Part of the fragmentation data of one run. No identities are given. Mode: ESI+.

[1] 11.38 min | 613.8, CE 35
221.3 21
241.1 9
305.3 74
306.2 6
307.2 100
307.8 15
317.2 7
323.0 4
327.4 31
331.2 23
349.2 22
396.8 20
399.2 39
401.2 20
415.3 66
454.7 13
455.3 27
473.2 27
529.6 26
567.2 8
577.7 22
589.8 8
590.9 11
595.8 62
596.5 16
598.9 19
613.7 9

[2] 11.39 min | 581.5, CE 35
245.2 30
256.2 23
278.8 16
355.0 34
375.1 15
395.1 55
471.7 20
482.8 33
501.7 24
504.8 48
535.0 40
536.3 89
538.5 79
562.7 100
563.7 22
566.6 20
570.7 51

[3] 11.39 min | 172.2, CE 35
89.0 3
89.9 3
115.9 4
125.9 5
130.8 100
144.0 4
148.7 2
154.0 22
155.0 3

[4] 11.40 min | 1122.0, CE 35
419.1 2
442.9 3
533.9 5
654.9 4
664.3 3
665.9 5
674.9 4
679.1 2
747.1 3
765.8 7
767.2 2
778.1 28
779.2 8
785.9 3
789.9 4
791.1 4
859.2 3
870.0 5
871.1 3
878.0 22
878.9 8
890.0 37
891.1 10
970.0 4
990.0 86
991.1 24
1099.6 3
1122.0 100

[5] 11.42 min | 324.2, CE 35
212.1 3
268.1 100

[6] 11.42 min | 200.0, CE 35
82.9 4
97.0 3
107.9 3
158.9 100
176.8 4
182.0 9

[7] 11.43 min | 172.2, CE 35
88.8 2
115.9 3
130.7 100
148.7 2
154.1 19

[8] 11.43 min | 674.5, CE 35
309.4 20
351.2 31
418.0 10
440.9 24
491.5 19
604.9 51
638.0 11
655.0 81
655.9 41
656.9 9
657.6 13
674.5 100

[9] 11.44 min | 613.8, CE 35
240.9 12
287.1 19
305.4 92
306.5 68
307.5 100
308.6 9
309.5 11
381.9 11
411.1 6
455.3 60
473.3 22
555.3 11
577.5 9
578.4 39
589.5 46
595.5 58
596.7 25
613.9 7

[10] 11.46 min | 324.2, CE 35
212.0 2
268.1 100

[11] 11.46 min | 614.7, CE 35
176.8 6
263.2 3
264.9 4
306.0 25
307.5 100
308.4 12
315.1 17
349.5 14
381.1 10
398.8 10
411.3 5
415.0 16
455.6 14
474.4 6
568.6 3
570.0 4
578.7 5
596.6 26

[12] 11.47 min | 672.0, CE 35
221.0 20
249.2 17
303.4 22
351.2 16
397.2 46
455.1 56
462.7 18
513.3 52
523.4 35
531.3 17
535.2 58
564.0 38
567.2 13
590.3 100
592.0 93
604.8 36
635.8 16
654.5 21

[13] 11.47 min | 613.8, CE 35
219.3 8
221.2 38
267.0 7
305.5 42
306.2 53
307.4 100
308.1 7
308.8 13
325.1 17
341.5 25
353.5 18
397.0 16
415.3 31
421.8 16
455.4 75
473.3 17
568.3 26
582.2 68
583.3 7
595.7 54
598.6 24

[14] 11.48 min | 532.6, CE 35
225.2 6
245.8 10
268.3 11
269.0 5
282.3 100
283.3 37
284.3 8
294.4 37
296.4 4
307.3 5
325.4 4
335.2 8
351.3 8
362.6 6
401.4 18
403.3 4
408.5 4
415.3 11
451.3 21
457.3 5
474.2 18
487.1 23
514.3 26
518.8 32
532.8 31

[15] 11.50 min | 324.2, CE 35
212.0 4
268.1 100

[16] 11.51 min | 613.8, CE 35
221.3 16
242.8 14
305.4 34
307.2 100
307.8 7
308.4 15
323.2 6
327.1 10
415.2 17
535.2 36
542.5 14

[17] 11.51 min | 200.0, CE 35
83.9 3
112.0 4
158.8 100
182.0 18

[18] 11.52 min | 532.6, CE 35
170.2 17
207.2 6
282.4 100
283.3 26
307.6 6
371.2 3
379.8 5
382.7 4
416.5 3
419.8 9
424.2 15
434.7 4
435.5 4
470.7 6
476.0 3
477.0 11
485.8 13
487.4 10
488.8 9
497.9 6
499.0 7
504.9 11
513.9 22
514.9 35
532.5 21

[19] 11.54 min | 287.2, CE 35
109.0 15
110.9 9
118.9 10
121.0 12
123.1 14
146.9 17
148.9 22
161.0 15
163.1 12
167.0 11
171.1 11
173.0 10
177.2 11
187.0 10
198.9 34
211.2 9
217.2 9
225.0 30
227.1 8
229.1 10
231.0 17
243.3 15
245.3 20
259.2 28
269.1 100
271.1 11
272.0 10
275.8 9

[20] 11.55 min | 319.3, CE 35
116.9 27
139.0 23
141.0 27
151.4 19
155.0 4
160.9 9
164.9 5
179.1 100
186.9 4
191.1 6
198.7 11
203.1 6
223.2 9
226.9 4
234.2 6
247.0 4
256.8 8
275.0 8
277.7 29
279.0 6
283.0 20
284.0 4
287.1 7
291.0 33
295.7 12
301.1 45
301.9 6
304.0 4

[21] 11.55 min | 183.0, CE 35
104.9 2
141.8 100

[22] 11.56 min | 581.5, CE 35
222.7 27
227.0 28
256.8 25
305.0 30
329.2 12
370.8 75
396.5 33
399.3 49
425.4 27
429.5 27
432.6 15
451.3 29
497.2 21
521.1 33
535.2 36
536.8 53
540.4 91
552.5 38
553.5 100
563.2 78
564.3 51

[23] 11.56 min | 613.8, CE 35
212.9 5
221.1 9
264.7 9
280.0 17
305.4 13
306.5 22
307.3 100
349.3 13
355.1 8
396.9 8
408.4 5
411.3 6
415.5 8
437.0 21
455.2 22
509.5 9
554.1 12
567.5 23
586.0 13
596.2 34

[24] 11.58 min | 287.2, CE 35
95.0 6
118.8 6
123.1 9
132.9 7
149.1 10
159.1 8
161.0 12
162.9 8
176.9 15
187.2 17
189.0 12
199.0 49
213.1 12
222.8 10
224.9 7
227.1 14
229.2 6
231.2 13
232.2 6
241.2 7
243.3 6
245.2 9
245.9 10
250.9 8
259.3 14
260.2 7
269.2 100
270.9 18

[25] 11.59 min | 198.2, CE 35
66.9 11
68.8 35
70.8 12
71.9 20
78.9 19
80.8 43
82.9 100
84.8 10
85.9 13
92.9 40
94.9 45
96.9 96
99.9 31
104.8 10
106.1 20
107.0 43
109.0 16
110.1 14
110.9 25
114.0 27
120.9 72
124.9 22
128.0 30
134.9 9
139.1 12
156.1 13
156.9 22
180.1 30

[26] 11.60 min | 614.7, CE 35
305.3 6
306.5 25
307.4 100
308.3 40
371.1 13
372.3 8
397.3 14
398.1 15
410.7 16
552.8 10
553.5 13
569.2 15
574.4 30
584.7 27
590.3 28
592.3 35
596.0 10
614.8 23

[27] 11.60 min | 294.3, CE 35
172.9 4
249.0 100
253.0 6
253.7 4
276.1 4

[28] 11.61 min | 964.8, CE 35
683.8 94
918.9 31
923.6 100
946.5 64

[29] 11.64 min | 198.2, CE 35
66.8 14
68.9 40
71.0 14
71.9 11
78.9 24
80.8 50
82.9 100
86.0 9
92.9 37
94.9 44
96.9 73
99.9 37
105.0 9
106.0 11
107.0 43
110.0 11
110.9 27
114.0 30
121.0 49
124.2 15
125.0 21
128.0 21
135.0 11
139.0 9
141.9 10
156.9 15
163.1 16
180.1 20

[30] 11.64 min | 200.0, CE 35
158.8 100
181.9 15

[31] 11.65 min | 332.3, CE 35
136.1 6
155.4 4
161.2 4
209.0 4
213.3 5
230.4 3
232.4 7
241.9 5
243.2 9
247.1 6
254.8 6
256.2 6
261.1 6
287.0 27
289.8 3
290.9 8
301.3 7
305.4 7
312.8 3
313.9 100
314.9 17
316.0 3
322.9 7
332.1 11

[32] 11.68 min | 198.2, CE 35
66.9 13
68.9 39
70.9 11
72.0 15
78.9 19
80.9 39
82.8 97
85.9 18
92.9 32
95.0 31
96.9 100
100.0 34
104.8 15
105.9 8
106.9 48
108.9 10
110.9 20
114.0 23
121.0 61
125.0 22
128.0 24
135.1 10
139.0 8
141.9 9
156.2 12
156.9 8
163.2 12
180.0 15

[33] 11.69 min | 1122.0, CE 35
532.0 4
582.9 2
633.8 4
666.0 10
678.1 3
679.2 3
766.2 7
777.9 16
779.2 8
790.2 6
791.1 6
858.1 9
869.9 5
877.9 26
879.0 4
890.1 52
891.0 10
970.0 12
971.0 4
990.0 100
991.0 20
1121.9 50

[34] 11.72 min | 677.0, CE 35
336.4 43
420.5 18
603.8 72
615.7 43
635.5 44
638.7 28
641.3 14
648.9 49
650.7 29
658.8 100
659.4 17
677.0 16

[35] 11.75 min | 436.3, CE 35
149.1 2
390.9 100
394.9 3
418.0 6

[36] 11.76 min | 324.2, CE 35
212.1 3
213.1 3
268.1 30
269.2 100
280.0 2
307.0 5

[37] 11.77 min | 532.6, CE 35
282.3 100
283.5 3
294.4 5
319.1 2
383.0 5
416.0 2
441.6 13
469.0 10
475.8 10
487.4 7
491.0 7
514.0 5
514.9 11
515.7 4
532.8 10

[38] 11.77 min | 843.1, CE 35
508.1 100

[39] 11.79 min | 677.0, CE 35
277.3 40
337.3 73
353.5 25
501.0 21
586.6 35
615.9 36
622.9 40
634.4 42
659.1 100

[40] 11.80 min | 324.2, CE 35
213.1 3
268.1 34
269.1 100
307.2 3

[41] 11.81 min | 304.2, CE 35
110.9 3
136.2 3
150.9 2
165.2 5
165.9 5
185.9 3
190.3 2
199.1 4
212.2 3
217.1 4
221.2 3
222.5 3
227.0 4
241.4 3
246.2 5
258.3 4
259.1 3
262.9 100
263.9 7
276.2 4
280.7 19
281.9 3
283.9 6
286.0 45
286.9 26
288.2 4
292.1 3
304.1 6

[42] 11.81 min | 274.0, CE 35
94.8 16
121.0 18
123.0 12
135.0 39
137.1 15
137.9 13
147.1 19
149.1 65
156.7 11
163.0 47
167.1 10
174.9 26
189.4 29
203.2 43
205.2 13
217.2 90
218.2 16
229.2 10
231.1 14
232.9 14
240.2 14
245.6 35
246.3 11
255.3 100
256.1 47
257.1 12
258.7 16
274.3 10

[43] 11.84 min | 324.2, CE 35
268.2 31
269.1 100
307.0 3
308.3 4

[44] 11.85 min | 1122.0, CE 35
534.0 4
565.7 2
656.0 3
666.0 4
678.1 5
758.2 5
767.0 2
778.0 6
779.2 7
790.0 6
791.0 9
878.0 24
879.0 5
890.1 28
891.2 3
970.0 4
971.1 3
990.0 100
990.9 16
1008.0 3
1103.1 2
1122.0 39

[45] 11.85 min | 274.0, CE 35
94.9 11
123.1 10
135.0 47
149.1 41
159.1 13
161.1 11
163.0 40
163.9 11
174.0 18
175.0 19
177.1 22
187.2 19
189.3 38
190.2 20
191.0 12
192.3 16
203.0 19
213.9 18
214.9 12
217.0 34
227.1 10
231.2 17
232.9 100
245.0 10
246.1 11
255.1 76
255.9 77
273.7 11

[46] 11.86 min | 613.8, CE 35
177.2 8
219.2 10
221.2 21
305.5 22
306.6 28
307.8 100
349.5 39
371.4 8
397.3 12
399.0 27
411.2 12
413.1 6
415.2 16
425.4 23
455.3 40
473.4 73
533.7 11
537.8 10
552.9 12
567.6 28
595.6 8

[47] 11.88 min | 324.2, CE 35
212.0 3
268.1 100

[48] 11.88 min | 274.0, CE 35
94.9 15
106.9 14
109.0 34
110.2 14
121.1 30
123.1 20
134.9 53
135.9 16
148.1 13
149.2 49
163.0 69
163.9 48
165.1 20
175.2 48
177.2 35
179.3 12
181.1 21
189.2 33
201.3 17
203.1 72
216.1 26
217.1 50
227.2 18
231.1 18
233.0 68
245.5 48
255.8 100
256.7 12

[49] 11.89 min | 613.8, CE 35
221.7 19
235.0 17
305.7 24
306.3 44
307.6 100
308.2 31
309.4 31
371.2 19
415.3 37
437.2 31
445.5 22
455.0 44
568.3 9
572.5 47
573.5 20
585.7 25
595.0 23
596.2 27
611.2 22

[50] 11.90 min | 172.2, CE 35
88.9 5
125.8 6
130.3 5
130.9 100
144.0 2
148.7 3
154.0 21
154.9 3

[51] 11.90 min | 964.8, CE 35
683.5 100
684.7 91
964.4 66

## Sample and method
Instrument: LTQ-FT (Thermo Fisher Scientific)
Run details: a blank or control run
Title: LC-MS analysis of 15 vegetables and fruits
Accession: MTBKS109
